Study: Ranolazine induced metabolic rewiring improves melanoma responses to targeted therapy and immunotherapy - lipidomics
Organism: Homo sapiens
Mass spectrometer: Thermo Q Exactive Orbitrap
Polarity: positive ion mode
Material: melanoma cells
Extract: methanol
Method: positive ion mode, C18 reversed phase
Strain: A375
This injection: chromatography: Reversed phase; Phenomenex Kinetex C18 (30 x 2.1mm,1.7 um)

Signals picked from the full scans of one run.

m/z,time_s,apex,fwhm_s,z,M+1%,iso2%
432.2804,7,1.3e4,6,-,-,-
166.9342,13,2.6e5,8,-,-,-
306.8232,15,3.7e5,7,-,-,-
412.7564,15,2.8e5,6,-,-,-
164.0293,15,2.8e5,10,-,-,-
416.7326,15,2.6e5,5,-,-,-
226.0449,15,2.4e5,7,-,-,-
353.2661,15,2.1e5,8,-,-,-
150.0137,16,3.8e5,7,-,-,-
320.8001,16,3.6e5,5,-,-,-
434.8031,16,3.4e5,5,-,-,-
364.7816,16,3.2e5,7,-,-,-
318.8864,16,3.2e5,5,-,-,-
776.9894,17,3.5e5,5,-,-,-
528.8535,17,3.3e5,5,-,-,-
842.9357,17,3.0e5,6,-,-,-
446.8327,17,3.0e5,5,-,-,-
358.8213,17,2.5e5,10,-,-,-
240.8596,17,2.4e5,6,-,-,-
302.1443,17,2.1e5,23,-,-,-
300.8624,18,3.4e5,6,-,-,-
196.8778,18,2.6e5,5,-,-,-
397.3231,19,3.3e5,6,-,-,-
145.0495,19,3.2e5,7,-,-,-
344.9842,19,2.8e5,15,-,-,-
144.9274,19,2.8e5,5,-,-,-
381.3362,19,2.2e5,5,-,-,-
501.0894,20,3.8e5,6,-,-,-
734.3164,20,3.3e5,6,-,-,-
299.0144,20,3.2e5,10,-,-,-
129.0546,20,3.1e5,6,-,-,-
195.0804,20,3.0e5,7,-,-,-
230.9641,20,1.7e5,10,-,-,-
206.0552,20,1.4e5,9,-,-,-
317.1150,22,1.1e5,11,-,-,-
329.1573,22,7.8e4,12,-,-,-
219.0475,22,7.7e4,7,-,-,-
362.9842,22,7.2e4,6,-,-,-
308.0910,23,3.1e5,12,-,-,-
444.2380,23,2.1e5,9,-,-,-
